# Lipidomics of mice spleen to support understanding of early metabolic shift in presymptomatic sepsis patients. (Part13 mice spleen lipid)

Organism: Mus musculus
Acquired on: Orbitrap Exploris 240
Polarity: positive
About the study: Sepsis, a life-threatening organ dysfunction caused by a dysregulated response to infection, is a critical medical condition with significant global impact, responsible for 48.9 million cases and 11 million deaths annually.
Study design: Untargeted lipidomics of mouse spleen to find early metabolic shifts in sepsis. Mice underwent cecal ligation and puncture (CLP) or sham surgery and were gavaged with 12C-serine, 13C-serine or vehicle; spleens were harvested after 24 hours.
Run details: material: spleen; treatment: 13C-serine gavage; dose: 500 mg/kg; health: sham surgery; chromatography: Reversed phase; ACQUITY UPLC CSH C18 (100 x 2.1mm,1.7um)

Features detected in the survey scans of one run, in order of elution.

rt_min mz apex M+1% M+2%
13.23 818.100 8.7e5 - -
13.23 839.742 8.7e5 - -
13.23 807.345 6.0e5 - -
13.23 832.734 4.5e5 - -
13.25 834.258 8.5e5 71 -
13.25 839.866 7.0e5 - -
13.25 788.955 6.9e5 - -
13.25 755.223 5.5e5 - -
13.25 640.563 5.0e5 - -
13.25 816.223 5.0e5 - -
13.25 759.894 4.8e5 - -
13.25 452.394 3.0e5 - -
13.26 792.584 9.1e5 - -
13.26 766.571 8.9e5 - -
13.26 821.606 8.2e5 - -
13.26 618.582 7.2e5 - -
13.26 801.590 7.1e5 - -
13.26 820.103 5.5e5 - -
13.26 810.720 5.3e5 - -
13.26 854.501 5.3e5 - -
13.26 865.636 5.0e5 - -
13.26 801.342 4.8e5 - -
13.26 834.364 4.8e5 - -
13.27 799.669 1.6e6 52 -
13.27 780.591 1.4e6 - -
13.27 790.583 1.0e6 - -
13.27 796.086 9.5e5 - -
13.27 810.598 8.3e5 - -
13.27 816.099 7.4e5 - -
13.27 815.976 7.3e5 55 -
13.27 790.703 5.9e5 - -
13.27 916.084 5.5e5 - -
13.27 854.251 5.0e5 - -
13.27 806.969 5.0e5 - -
13.27 817.726 4.9e5 - -
13.27 823.105 4.9e5 - -
13.27 808.719 4.9e5 - -
13.27 828.735 4.5e5 - -
13.27 696.651 4.0e5 - -
13.27 777.831 3.4e5 - -
13.27 224.128 3.2e5 - -
13.28 830.736 8.6e5 - -
13.28 751.557 8.2e5 - -
13.28 817.604 7.8e5 - -
13.28 821.479 6.8e5 - -
13.28 843.371 6.1e5 - -
13.28 1049.208 5.8e5 - -
13.28 776.575 5.7e5 - -
13.28 795.962 5.6e5 - -
13.28 784.021 5.5e5 - -
13.28 795.587 5.4e5 - -
13.28 823.355 5.2e5 - -
13.28 832.486 5.1e5 - -
13.28 803.094 5.0e5 - -
13.28 845.245 5.0e5 - -
13.28 792.333 5.0e5 - -
13.28 927.489 4.5e5 - -
13.28 791.917 4.5e5 - -
13.28 795.474 4.4e5 - -
13.28 765.064 3.9e5 - -
13.28 785.797 3.9e5 - -
13.28 1154.853 3.7e5 - -
13.28 796.212 3.6e5 - -
13.28 1067.787 3.2e5 - -
13.28 780.685 3.2e5 131 -
13.28 833.989 3.1e5 128 -
13.29 773.654 9.9e5 58 -
13.29 823.605 9.5e5 - -
13.29 771.123 6.9e5 - -
13.29 799.713 6.1e5 - -
13.29 836.115 5.9e5 - -
13.29 841.743 5.7e5 - -
13.29 763.006 5.6e5 - -
13.29 780.909 5.3e5 - -
13.29 817.852 5.2e5 - -
13.29 1296.344 5.1e5 123 -
13.29 832.236 4.8e5 - -
13.29 799.466 4.7e5 - -
13.29 894.661 4.7e5 - -
13.29 841.494 4.7e5 - -
13.29 797.714 4.3e5 - -
13.29 785.914 4.2e5 - -
13.29 806.848 4.2e5 - -
13.29 837.619 4.2e5 - -
13.29 1169.614 4.1e5 - -
13.29 779.455 4.1e5 - -
13.29 1089.245 4.0e5 - -
13.29 872.511 4.0e5 - -
13.29 754.890 4.0e5 - -
13.29 868.765 3.9e5 - -
13.29 939.303 3.8e5 - -
13.29 843.500 3.3e5 - -
13.29 1155.106 2.8e5 - -
13.30 813.684 1.4e6 44 -
13.30 1058.256 1.3e6 - -
13.30 748.550 7.7e5 - -
13.30 852.626 7.6e5 - -
13.30 806.712 6.8e5 - -
13.30 822.604 6.7e5 - -
13.30 927.689 6.1e5 - -
13.30 766.235 6.0e5 - -
13.30 753.222 5.7e5 - -
13.30 990.238 5.5e5 - -
13.30 775.572 5.4e5 126 -
13.30 825.482 5.4e5 - -
13.30 755.000 5.4e5 - -
13.30 808.262 5.3e5 127 -
13.30 875.645 5.2e5 - -
13.30 810.471 5.1e5 - -
13.30 825.232 5.1e5 - -
13.30 798.475 4.8e5 - -
13.30 857.881 4.7e5 - -
13.30 770.902 4.6e5 114 -
13.30 1062.253 4.4e5 - -
13.30 1224.326 4.4e5 - -
13.30 848.871 4.3e5 - -
13.30 816.600 4.2e5 - -
13.30 798.256 4.1e5 - -
13.30 868.886 4.0e5 - -
13.30 1169.363 3.8e5 - -
13.30 758.337 3.6e5 - -
13.30 854.379 3.3e5 - -
13.30 758.116 2.8e5 - -
13.30 888.652 2.7e5 - -
13.31 808.666 2.0e6 58 29
13.31 830.650 1.5e6 65 -
13.31 772.581 8.7e5 - -
13.31 806.599 8.4e5 - -
13.31 846.625 6.7e5 71 -
13.31 863.633 6.3e5 - -
13.31 795.257 6.3e5 - -
13.31 805.263 5.6e5 - -
13.31 777.461 5.5e5 - -
13.31 786.580 5.5e5 71 -
13.31 763.067 5.5e5 - -
13.31 787.246 5.5e5 71 -
13.31 839.494 5.3e5 - -
13.31 852.500 5.2e5 - -
13.31 800.255 5.0e5 - -
13.31 772.789 4.9e5 - -
13.31 787.134 4.8e5 - -
13.31 756.338 4.7e5 - -
13.31 814.100 4.6e5 112 -
13.31 806.481 4.6e5 - -
13.31 772.681 4.4e5 - -
13.31 776.616 4.2e5 - -
13.31 796.919 4.1e5 - -
13.31 939.096 4.1e5 - -
13.31 788.797 4.0e5 - -
13.31 917.672 3.9e5 - -
13.31 792.027 3.9e5 - -
13.31 846.998 3.6e5 - -
13.31 805.036 3.6e5 - -
13.31 799.342 3.6e5 144 -
13.31 983.717 2.8e5 - -
13.31 905.163 2.8e5 - -
13.32 788.578 9.5e5 - -
13.32 819.603 7.1e5 - -
13.32 801.466 7.0e5 - -
13.32 879.648 6.4e5 - -
13.32 834.115 6.4e5 - -
13.32 766.010 6.2e5 - -
13.32 859.632 6.1e5 - -
13.32 848.622 6.0e5 - -
13.32 950.703 6.0e5 - -
13.32 790.465 5.4e5 - -
13.32 761.228 5.3e5 - -
13.32 819.484 5.1e5 - -
13.32 778.911 5.1e5 - -
13.32 801.707 4.9e5 74 -
13.32 950.905 4.9e5 - -
13.32 783.911 4.6e5 - -
13.32 793.475 4.0e5 - -
13.32 857.755 4.0e5 - -
13.32 826.857 3.9e5 - -
13.32 792.250 3.8e5 - -
13.32 783.690 3.8e5 - -
13.32 782.243 3.5e5 - -
13.32 951.112 2.9e5 - -
13.33 779.129 8.3e5 - -
13.33 809.597 6.9e5 - -
13.33 785.359 5.4e5 - -
13.33 790.249 5.0e5 - -
13.33 792.139 4.9e5 - -
13.33 835.991 4.7e5 - -
13.33 808.040 4.5e5 - -
13.33 758.004 4.4e5 - -
13.33 808.478 4.3e5 - -
13.33 796.699 4.3e5 - -
13.33 636.556 4.2e5 - -
13.33 825.656 4.2e5 - -
13.33 821.352 4.1e5 - -
13.33 828.485 3.6e5 - -
13.33 769.233 3.5e5 110 -
13.33 1111.323 3.4e5 - -
13.33 780.466 3.2e5 - -
13.34 626.514 8.0e5 - -
13.34 644.598 6.2e5 - -
13.34 804.928 5.6e5 - -
13.34 815.600 4.7e5 - -
13.34 772.461 4.6e5 - -
13.34 666.580 4.4e5 - -
13.34 830.487 4.3e5 - -
13.34 835.616 4.2e5 - -
13.34 785.248 4.1e5 207 -
13.34 790.364 4.0e5 - -
13.34 973.720 3.9e5 - -
13.34 779.021 3.9e5 - -
13.34 843.243 3.7e5 - -
13.34 962.515 3.7e5 - -
13.34 1184.127 3.5e5 - -
13.34 774.017 3.3e5 - -
13.34 850.502 3.2e5 - -
13.34 792.087 3.1e5 - -
13.34 837.497 3.1e5 - -
13.34 1212.646 2.8e5 - -
13.34 570.458 2.6e5 - -
13.34 1038.768 2.2e5 - -
13.36 610.540 1.8e6 40 -
13.36 605.585 9.6e5 43 -
13.36 973.925 5.2e5 - -
13.36 570.547 4.7e5 - -
13.36 814.482 4.6e5 - -
13.36 784.580 4.4e5 - -
13.36 798.367 4.0e5 - -
13.36 796.809 3.8e5 - -
13.36 962.715 3.7e5 - -
13.36 1227.658 3.6e5 - -
13.36 824.277 3.5e5 157 -
13.36 859.510 3.2e5 - -
13.36 1224.248 3.0e5 - -
13.36 811.265 3.0e5 - -
13.36 834.057 2.9e5 - -
13.37 833.609 6.7e5 - -
13.37 816.156 5.0e5 - -
13.37 793.581 4.7e5 - -
13.37 828.651 4.7e5 - -
13.37 884.713 4.5e5 54 -
13.37 904.672 3.9e5 - -
13.37 939.697 3.8e5 - -
13.37 997.342 3.8e5 - -
13.37 985.531 3.7e5 - -
13.37 827.610 3.7e5 - -
13.37 997.541 3.7e5 - -
13.37 806.261 3.3e5 - -
13.37 974.326 3.1e5 - -
13.37 824.448 3.0e5 - -
13.37 833.951 3.0e5 - -
13.37 1198.887 3.0e5 - -
13.37 936.268 3.0e5 - -
13.37 822.494 2.7e5 - -
13.37 856.631 2.6e5 - -
13.37 764.678 2.6e5 - -
13.37 1227.406 2.5e5 - -
13.37 809.710 2.3e5 - -
13.38 565.567 1.4e6 36 -
13.38 638.656 1.1e6 45 -
13.38 892.296 6.3e5 80 -
13.38 837.740 5.2e5 - -
13.38 848.506 5.0e5 - -
13.38 852.251 4.7e5 - -
13.38 853.633 4.5e5 - -
13.38 802.632 4.5e5 58 -
13.38 814.776 4.2e5 - -
13.38 1027.179 4.1e5 96 80
13.38 985.731 3.7e5 - -
13.38 1242.169 3.7e5 - -
13.38 791.699 3.6e5 - -
13.38 810.099 3.5e5 - -
13.38 1241.917 3.1e5 - -
13.38 1256.187 3.1e5 135 -
13.38 1256.429 2.7e5 119 -
13.39 1255.278 3.5e5 - -
13.40 1138.251 1.9e6 51 -
13.40 758.222 1.8e6 68 52
13.40 1086.249 1.5e6 106 105
13.40 1051.154 1.1e6 60 45
13.40 1020.558 5.4e5 - -
13.40 1008.747 5.3e5 62 -
13.40 717.537 4.3e5 - -
13.40 1032.169 3.6e5 - -
13.40 749.554 3.0e5 - -
13.40 682.487 2.5e5 - -
13.40 996.941 2.2e5 - -
13.40 892.542 2.2e5 - -
13.40 1140.597 2.1e5 - -
13.41 1049.156 1.0e6 103 -
13.41 802.572 9.7e5 46 -
13.41 799.666 8.1e5 53 -
13.41 1065.132 7.1e5 97 93
13.41 863.142 4.3e5 - -
13.41 824.554 4.2e5 - -
13.41 1032.568 3.8e5 - -
13.41 1020.760 3.7e5 - -
13.41 1020.357 3.7e5 - -
13.41 1031.763 3.3e5 - -
13.41 1270.938 3.0e5 - -
13.41 1132.275 2.9e5 - -
13.41 904.475 2.7e5 - -
13.41 742.555 2.6e5 - -
13.41 978.761 2.6e5 - -
13.41 832.503 2.3e5 - -
13.42 804.593 1.1e6 50 -
13.42 800.268 6.3e5 79 -
13.42 862.974 4.3e5 - -
13.42 853.300 3.5e5 55 -
13.42 1031.965 3.3e5 - -
13.42 1043.976 3.0e5 - -
13.42 1032.367 2.4e5 - -
13.42 843.796 2.3e5 - -
13.42 1270.689 1.7e5 151 -
13.43 1197.220 1.3e6 - -
13.43 649.517 1.1e6 54 -
13.43 665.491 6.7e5 41 -
13.43 670.223 5.8e5 64 51
13.43 1043.574 5.4e5 - -
13.43 1199.220 4.9e5 - -
13.43 1285.450 2.9e5 - -
13.43 952.302 2.7e5 - -
13.43 892.165 2.5e5 - -
13.43 1238.262 2.4e5 - -
13.43 1222.325 2.3e5 - -
13.43 685.204 1.7e5 - -
13.44 644.561 9.9e5 43 -
13.44 1055.384 5.5e5 - -
13.44 627.535 4.6e5 39 -
13.44 817.193 4.3e5 - -
13.44 1055.584 3.7e5 - -
13.44 1066.992 3.6e5 - -
13.44 1299.960 3.1e5 - -
13.44 1223.328 3.0e5 - -
13.44 1314.223 2.9e5 - -
13.44 882.658 2.4e5 - -
13.44 1328.981 2.2e5 84 -
13.44 1067.392 2.1e5 - -
13.44 1314.972 2.1e5 - -
13.44 369.429 1.9e5 - -
13.44 734.568 1.9e5 - -
13.44 464.373 1.7e5 - -
13.45 774.637 1.7e6 50 14
13.45 866.664 1.2e6 53 -
13.45 970.295 4.3e5 - -
13.45 1055.183 4.1e5 - -
13.45 1043.773 3.5e5 - -
13.45 901.838 2.9e5 - -
13.45 901.672 2.9e5 - -
13.45 1343.489 2.7e5 - -
13.45 872.819 2.5e5 - -
13.45 1066.591 2.3e5 - -
13.45 902.006 1.7e5 - -
13.46 1078.799 3.5e5 - -
13.46 775.583 3.1e5 - -
13.46 911.344 3.0e5 87 -
13.46 1343.741 2.6e5 87 -
13.46 921.184 2.5e5 - -
13.47 670.577 5.3e5 36 -
13.47 675.534 4.6e5 - -
13.47 1078.400 3.8e5 - -
13.47 792.021 3.4e5 - -
13.47 767.433 3.0e5 - -
13.47 691.506 2.8e5 - -
13.47 1101.817 2.8e5 - -
13.47 784.016 2.6e5 - -
13.47 1116.347 1.8e5 - -
13.47 1101.417 1.6e5 - -
13.49 1164.283 1.1e6 68 35
13.49 1162.283 8.3e5 - -
13.49 1011.251 7.7e5 - -
13.49 1010.250 7.0e5 - -
13.49 1113.425 6.7e5 - -
13.49 950.203 4.0e5 - -
13.49 808.748 4.0e5 - -
13.49 882.490 3.6e5 - -
13.49 1078.601 2.9e5 - -
13.49 767.573 2.8e5 - -
13.49 1090.409 2.7e5 - -
13.49 800.312 2.6e5 - -
13.49 706.496 2.6e5 - -
13.49 718.611 2.6e5 - -
13.49 911.513 2.4e5 - -
13.49 580.567 2.4e5 - -
13.49 1125.033 2.2e5 - -
13.49 783.729 2.2e5 - -
13.50 967.212 1.7e6 89 83
13.50 1176.289 7.9e5 78 68
13.50 1118.223 6.3e5 104 105
13.50 1086.348 4.4e5 56 -
13.50 801.655 3.9e5 - -
13.50 1141.205 3.8e5 74 -
13.50 1084.344 3.8e5 - -
13.50 1025.262 3.6e5 - -
13.50 879.157 3.5e5 - -
13.50 1156.184 3.2e5 92 66
13.50 940.367 3.0e5 - -
13.50 851.268 2.9e5 - -
13.50 1140.207 2.8e5 - -
13.50 704.558 2.7e5 - -
13.50 1125.236 2.6e5 - -
13.50 1122.220 2.6e5 - -
13.50 1155.182 2.4e5 - -
